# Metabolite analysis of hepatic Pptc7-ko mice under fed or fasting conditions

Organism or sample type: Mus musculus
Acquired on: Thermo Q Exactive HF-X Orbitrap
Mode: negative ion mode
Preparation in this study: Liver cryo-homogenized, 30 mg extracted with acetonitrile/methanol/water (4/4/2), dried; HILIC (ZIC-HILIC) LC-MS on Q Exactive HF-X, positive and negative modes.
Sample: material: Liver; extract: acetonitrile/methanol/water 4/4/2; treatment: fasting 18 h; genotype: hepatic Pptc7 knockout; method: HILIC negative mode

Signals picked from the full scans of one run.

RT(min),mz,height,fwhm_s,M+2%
12.20,194.9392,5.9e5,13,-
12.21,276.9422,9.4e5,10,-
12.21,122.0213,9.4e5,12,-
12.21,154.8757,9.1e5,9,-
12.21,222.8036,7.4e5,7,-
12.26,141.0481,1.3e6,4,-
12.28,156.8626,1.0e6,4,-
12.28,146.8495,9.0e5,4,-
12.28,148.9692,7.9e5,58,-
12.34,387.1172,2.2e6,5,-
12.38,88.0393,8.6e5,6,-
12.41,124.0063,1.6e6,9,-
12.43,221.0596,2.3e6,6,-
12.43,204.9356,8.2e5,11,-
12.43,337.0008,6.6e5,6,-
12.43,76.9689,5.7e5,6,-
12.44,202.9383,1.9e6,13,-
12.44,140.9853,1.1e6,3,-
12.45,136.9902,1.5e6,21,-
12.45,274.1406,7.9e5,5,-
12.46,88.0393,9.6e5,32,-
12.48,275.0681,1.5e6,5,-
12.48,330.9015,8.7e5,95,-
12.48,291.0419,7.1e5,4,-
12.55,116.0244,1.1e6,12,-
12.55,140.9855,1.1e6,7,-
12.56,74.0236,1.1e6,124,-
12.56,218.1391,9.4e5,7,-
12.59,136.9902,1.6e6,14,-
12.61,124.0063,1.3e6,6,-
12.62,127.0002,1.1e6,12,-
12.64,312.0600,3.1e6,4,-
12.64,155.1241,9.1e5,20,-
12.64,173.1024,8.0e5,20,-
12.65,124.0063,1.8e6,7,-
12.68,68.0131,6.2e5,191,-
12.75,127.0002,1.2e6,26,-
12.77,96.9750,1.1e6,160,-
12.78,140.9076,1.5e6,4,-
12.78,172.8099,1.4e6,52,-
12.78,116.0244,1.1e6,14,-
12.78,146.8496,8.1e5,27,-
12.79,84.9501,1.1e6,37,-
12.83,140.9076,1.7e6,15,-
12.83,154.8759,1.5e6,53,-
12.85,141.0464,5.9e5,35,-
12.87,124.0063,1.4e6,13,-
12.88,133.0132,2.4e6,72,-
12.88,373.9434,1.5e6,5,-
12.88,313.9767,1.1e6,5,-
12.88,355.9329,1.1e6,5,-
12.88,391.9541,1.0e6,4,-
12.88,303.0125,8.0e5,3,-
12.88,237.9883,7.5e5,4,-
12.88,281.0306,7.1e5,3,-
12.88,451.9209,5.9e5,4,-
12.88,377.9149,5.9e5,4,-
12.89,174.9464,2.8e6,124,-
12.90,141.1264,6.5e5,11,-
12.91,140.9853,1.0e6,5,-
12.92,76.9689,8.4e5,30,-
13.02,112.0506,9.6e5,87,-
13.02,232.6942,6.2e5,52,-
13.05,154.0266,1.5e6,5,-
13.06,116.0244,1.1e6,29,-
13.07,76.9689,8.5e5,10,-
13.07,154.9670,5.5e5,22,-
13.13,84.9501,1.3e6,17,-
13.13,140.0109,1.1e6,7,-
13.13,103.0390,1.0e6,51,-
13.14,252.9239,1.3e6,116,-
13.17,84.9501,1.3e6,7,-
13.19,423.0296,6.7e5,8,-
13.22,76.9689,8.9e5,16,-
13.26,120.0373,9.6e5,30,-
13.27,88.0393,8.2e5,30,-
13.39,124.0063,1.1e6,9,-
13.40,84.9501,1.4e6,13,-
13.40,194.0581,5.5e5,6,-
13.41,234.9136,7.1e5,105,-
13.42,140.9853,1.1e6,10,-
13.46,247.0486,7.5e5,7,-
13.46,155.0377,5.8e5,14,-
13.47,230.0219,7.3e5,7,-
13.48,140.9852,1.1e6,6,-
13.48,124.0006,7.9e5,85,-
13.49,95.9791,1.1e6,73,-
13.50,76.9689,9.1e5,10,-
13.52,116.9275,7.8e5,134,-
13.55,136.9902,2.0e6,55,-
13.56,116.0244,1.2e6,63,-
13.58,84.9501,1.4e6,6,-
13.66,84.9501,1.5e6,3,-
13.67,194.9052,9.6e5,168,-
13.67,155.0355,6.3e5,23,-
13.67,172.9988,5.7e5,23,-
13.68,91.0291,1.3e6,98,-
13.71,124.0063,1.2e6,33,-
13.73,84.9501,1.5e6,17,-
13.74,154.8760,1.3e6,9,-
13.74,172.8100,1.1e6,9,-
13.74,140.9075,6.7e5,9,-
13.77,136.9902,2.0e6,18,-
13.77,155.1238,6.4e5,5,-
13.77,173.1021,5.7e5,5,-
13.78,103.0390,1.1e6,51,-
13.80,140.9853,1.2e6,19,-
13.80,172.9149,6.0e5,18,-
13.83,76.9689,9.8e5,26,-
13.84,133.0132,1.8e6,15,-
13.89,192.0424,1.2e6,7,-
13.90,91.0291,1.3e6,27,-
13.94,154.8759,1.3e6,3,-
13.94,172.8098,1.1e6,3,-
13.94,140.9075,6.7e5,3,-
13.94,155.1279,5.9e5,2,-
13.94,232.6943,5.8e5,3,-
14.00,155.1280,5.8e5,4,-
14.01,124.0063,1.1e6,9,-
14.01,155.1241,9.1e5,3,-
14.01,173.1024,7.4e5,10,-
14.02,73.0284,1.0e6,224,-
14.02,128.0343,1.2e6,282,-
14.02,119.9459,5.5e5,107,-
14.06,155.0363,6.6e5,22,-
14.06,172.9988,5.8e5,26,-
14.08,136.9902,2.1e6,8,-
14.08,84.9501,1.5e6,11,-
14.11,136.9902,2.1e6,13,-
14.11,155.0370,7.2e5,18,-
14.21,172.9998,5.8e5,13,-
14.22,76.9689,9.2e5,6,-
14.22,95.9791,1.1e6,37,-
14.25,295.9199,1.0e6,425,-
14.27,78.9580,2.3e6,10,-
14.27,133.0132,1.8e6,7,-
14.27,124.0063,1.2e6,11,-
14.28,84.9501,1.6e6,12,-
14.30,191.0190,7.3e5,104,-
14.31,155.1272,7.7e5,3,-
14.31,173.1062,6.2e5,2,-
14.31,172.9169,5.5e5,25,-
14.35,336.8984,2.3e6,504,-
14.36,84.9501,1.6e6,4,-
14.39,133.0132,1.5e6,7,-
14.41,154.8757,7.3e5,5,-
14.41,172.8096,6.4e5,8,-
14.44,84.9501,1.6e6,8,-
14.45,140.9853,1.0e6,6,-
14.48,96.9685,2.3e6,3,-
14.52,133.0132,1.5e6,4,-
14.52,154.9668,6.2e5,4,-
14.53,136.9349,5.8e5,43,-
14.56,91.0291,1.3e6,44,-
14.56,76.9689,1.1e6,21,-
14.57,95.9791,1.1e6,31,-
14.59,136.9902,2.2e6,18,-
14.59,155.0372,6.5e5,13,-
14.60,134.0462,1.5e6,22,-
14.60,103.0390,9.9e5,3,-
14.61,140.9852,1.2e6,12,-
14.64,154.8755,1.3e6,5,-
14.64,155.1245,1.2e6,2,-
14.64,173.1028,9.8e5,2,-
14.64,141.1233,5.6e5,6,-
14.66,84.9501,1.6e6,11,-
14.70,136.9902,2.5e6,18,-
14.70,133.0132,1.5e6,18,-
14.71,76.9689,1.1e6,14,-
14.71,173.0001,5.5e5,14,-
14.73,451.8745,9.5e5,248,-
14.82,140.9852,1.1e6,6,-
14.83,172.8094,1.1e6,6,-
14.83,140.9072,6.4e5,8,-
14.86,173.1027,7.3e5,6,-
14.88,140.9852,1.2e6,7,-
14.90,116.0244,1.2e6,76,-
14.90,470.8846,9.3e5,164,-
14.90,172.9979,6.7e5,39,-
14.91,412.8244,3.7e6,377,-
14.92,84.9501,1.6e6,30,-
14.92,116.9275,6.9e5,111,-
14.93,96.9685,2.1e6,7,-
14.94,124.0063,1.2e6,52,-
14.94,115.0390,6.0e5,83,-
15.02,82.9531,4.7e6,360,-
15.02,133.0132,1.2e6,13,-
15.04,136.9902,2.3e6,11,-
15.05,96.9685,1.9e6,7,-
15.05,172.9997,6.0e5,10,-
15.11,96.9685,2.1e6,9,-
15.11,91.0291,1.0e6,12,-
15.12,76.9689,1.1e6,22,-
15.14,136.9902,2.5e6,18,-
15.15,120.0373,1.0e6,123,-
15.17,140.9852,1.1e6,13,-
15.19,154.9664,7.1e5,7,-
15.19,172.9170,6.1e5,23,-
15.21,173.1030,1.1e6,19,-
15.21,232.6927,5.8e5,19,-
15.25,124.0063,1.3e6,49,-
15.27,96.9685,1.6e6,2,-
15.27,140.9852,1.1e6,5,-
15.28,95.9791,1.2e6,32,-
15.30,96.9685,1.9e6,2,-
15.32,140.9853,1.1e6,5,-
15.32,91.0291,1.1e6,9,-
15.34,96.9685,1.6e6,4,-
15.35,154.9648,8.5e5,9,-
15.36,172.9168,6.1e5,8,-
15.37,84.9501,1.6e6,27,-
15.38,172.9995,6.9e5,8,-
15.39,492.7987,7.2e5,80,-
15.40,237.9499,1.5e6,546,-
15.40,154.8752,1.4e6,6,-
15.40,172.8090,1.1e6,6,-
15.40,155.1246,1.1e6,6,-
15.40,76.9689,1.1e6,15,-
15.40,173.1029,8.8e5,7,-
15.43,155.9460,1.8e6,466,-
15.43,136.9348,5.5e5,7,-
15.44,294.8878,4.9e6,441,-
15.44,91.0291,1.3e6,22,-
15.44,553.7654,6.0e5,27,-
15.45,469.8851,3.3e6,433,-
15.45,373.8971,1.5e6,344,-
15.46,133.0132,1.2e6,42,-
15.48,140.9852,1.2e6,3,-
15.49,156.9432,1.2e6,483,-
15.49,155.1277,6.9e5,4,-
15.49,173.1065,5.8e5,2,-
15.56,155.1246,1.4e6,5,-
15.56,154.8752,1.3e6,7,-
15.56,173.1030,1.1e6,5,-
15.56,141.1233,6.1e5,5,-
15.58,140.9852,1.2e6,5,-
15.58,154.9652,7.7e5,14,-
15.58,172.9145,6.6e5,11,-
15.59,120.0373,1.1e6,11,-
15.60,96.9685,1.5e6,9,-
15.60,76.9689,1.0e6,11,-
15.61,136.9348,5.7e5,7,-
15.65,352.8570,1.9e6,389,-
15.66,95.9791,1.3e6,49,-
15.67,136.9348,5.5e5,5,-
15.72,155.0375,7.7e5,24,-
15.75,154.8758,9.3e5,2,-
15.75,154.9665,7.9e5,14,-
15.76,124.0006,6.9e5,170,-
15.79,84.9501,1.6e6,12,-
15.81,76.9689,1.1e6,16,-
15.83,155.0353,8.2e5,37,-
15.85,140.9852,1.3e6,20,-
15.90,91.0291,1.4e6,49,-
15.90,172.9167,6.8e5,16,-
15.90,136.9349,5.9e5,16,-
15.92,550.7689,4.7e6,299,-
15.92,431.8346,3.7e6,307,-
15.92,136.9902,2.7e6,35,-
15.92,236.9527,2.0e6,534,-
15.92,393.9039,1.6e6,432,-
15.92,337.8976,6.1e5,25,-
15.92,335.9022,6.0e5,330,-
15.94,133.0132,9.4e5,86,-
15.99,628.7462,2.7e6,269,-
15.99,551.7685,2.0e6,312,-
15.99,295.8871,8.3e5,339,-
15.99,474.8404,6.6e5,68,-
15.99,610.7896,6.3e5,60,-
16.01,432.8318,2.9e6,325,-
16.01,414.8211,9.5e5,171,-
16.02,210.9310,4.5e6,475,-
16.08,172.9984,6.6e5,18,-
16.10,140.9852,1.3e6,3,-
16.13,136.9902,2.5e6,47,-
16.14,124.0063,1.3e6,15,-
16.14,140.9852,1.3e6,5,-
16.16,120.0373,1.1e6,56,-
16.17,315.9268,3.0e6,518,-
16.17,392.9068,2.6e6,484,-
16.17,510.8097,2.4e6,262,-
16.17,293.9449,2.3e6,481,-
16.17,364.8888,1.8e6,418,-
16.17,274.8795,1.5e6,448,-
16.17,374.8617,5.5e5,101,-
16.19,76.9689,1.2e6,40,-
16.21,288.9087,2.5e6,468,-
16.22,491.8012,9.4e5,208,-
16.23,116.0244,1.2e6,195,-
16.25,154.9642,6.5e5,3,-
16.25,172.9141,5.7e5,2,-
16.28,154.8751,2.3e6,9,-
16.28,155.1245,2.0e6,7,-
16.28,172.8089,1.9e6,2,-
16.28,173.1030,1.6e6,11,-
16.28,140.9852,1.3e6,7,-
16.28,140.9069,1.1e6,2,-
16.28,232.6927,1.0e6,4,-
16.28,141.1235,9.6e5,4,-
16.28,233.1525,8.8e5,5,-
16.28,172.9153,7.2e5,18,-
16.29,154.9654,8.5e5,19,-
16.34,155.0344,6.0e5,5,-
16.40,136.9349,6.1e5,30,-
16.46,214.9679,9.7e5,511,-
16.46,155.1246,1.7e6,16,-
16.50,413.8240,1.2e6,315,-
16.50,396.8644,6.4e5,178,-
16.50,84.9501,1.7e6,63,-
16.50,449.8454,1.2e6,333,-
16.50,287.9112,9.0e5,441,-
16.55,140.9852,1.2e6,5,-
16.56,689.7124,5.8e5,110,-
16.58,124.0063,1.1e6,33,-
16.58,155.0342,6.4e5,11,-
16.59,96.9686,1.4e6,21,-
16.60,173.0004,6.0e5,15,-
16.62,353.8567,6.1e5,159,-
16.64,140.9851,1.0e6,3,-
16.65,155.0360,8.0e5,7,-
16.65,172.9978,7.0e5,16,-
16.72,136.9349,6.0e5,8,-
16.76,471.8820,8.4e5,90,-
16.77,234.9284,1.8e6,465,-
16.77,313.8976,1.2e6,371,-
16.78,140.9853,1.2e6,7,-
16.79,76.9689,1.2e6,7,-
16.82,433.8312,8.1e5,50,-
16.82,156.0041,4.3e6,543,-
16.82,172.9966,5.6e5,5,-
16.83,155.0346,8.0e5,5,-
16.83,196.9017,6.2e5,393,-
16.85,140.9852,1.3e6,4,-
16.85,154.9659,8.7e5,17,-
16.85,172.9165,6.9e5,29,-
16.89,136.9349,5.8e5,5,-
16.90,95.9791,1.5e6,62,-
16.90,172.9137,6.2e5,4,-
16.94,120.0373,1.1e6,57,-
16.97,175.9534,7.0e5,474,-
16.98,136.9349,6.2e5,14,-
16.99,155.1284,5.8e5,3,-
17.00,373.8639,1.2e6,359,-
17.01,140.9852,1.2e6,12,-
17.01,209.9335,1.2e6,474,-
17.01,154.9665,8.3e5,17,-
17.04,91.0291,1.2e6,30,-
17.06,310.9559,2.6e6,409,-
17.06,552.7664,1.7e6,259,-
17.07,366.8855,8.7e5,198,-
17.09,91.0291,1.1e6,14,-
17.12,154.8752,2.2e6,4,-
17.12,155.1246,1.9e6,4,-
17.12,172.8089,1.8e6,4,-
17.12,173.1030,1.6e6,4,-
17.12,232.6927,1.0e6,4,-
17.12,140.9069,1.0e6,4,-
17.12,233.1525,8.8e5,4,-
17.12,141.1234,8.5e5,4,-
17.12,155.0345,7.5e5,9,-
17.15,189.1237,5.6e5,10,-
17.15,140.9852,1.3e6,3,-
17.16,136.9349,5.9e5,6,-
17.18,448.8458,3.7e6,368,-
17.18,509.8120,3.0e6,316,-
17.18,490.8018,2.4e6,321,-
17.18,547.8628,1.1e6,307,-
17.18,442.8662,5.6e5,8,-
17.19,136.9902,2.4e6,39,-
17.19,688.7128,1.1e6,248,-
17.20,233.9776,2.7e6,493,-
17.29,227.1008,1.7e6,7,-
17.29,124.0063,1.6e6,6,-
17.29,213.0851,1.4e6,8,-
17.29,241.0856,8.9e5,7,-
17.29,319.0632,8.6e5,7,-
17.31,227.0701,7.9e5,8,-
17.31,155.0375,6.9e5,7,-
17.31,173.0003,5.5e5,7,-
17.32,305.0475,7.6e5,8,-
17.40,136.9349,5.7e5,14,-
17.44,140.9852,1.2e6,6,-
17.44,154.9649,9.1e5,61,-
17.44,172.9148,7.2e5,49,-
17.52,76.9689,1.1e6,39,-
17.53,91.0291,1.2e6,52,-
17.58,155.1246,1.5e6,3,-
17.58,141.1234,6.7e5,3,-
17.62,235.9206,1.2e6,419,-
17.63,76.9688,1.0e6,5,-
17.64,120.0372,1.1e6,4,-
17.64,112.9845,6.1e5,38,-
17.66,155.0376,6.9e5,9,-
17.66,173.0003,6.1e5,9,-
17.70,154.8752,2.4e6,4,-
17.70,172.8093,1.8e6,4,-
17.70,155.1245,1.8e6,4,-
17.70,173.1029,1.4e6,4,-
17.70,140.9070,1.2e6,4,-
17.70,232.6930,1.0e6,4,-
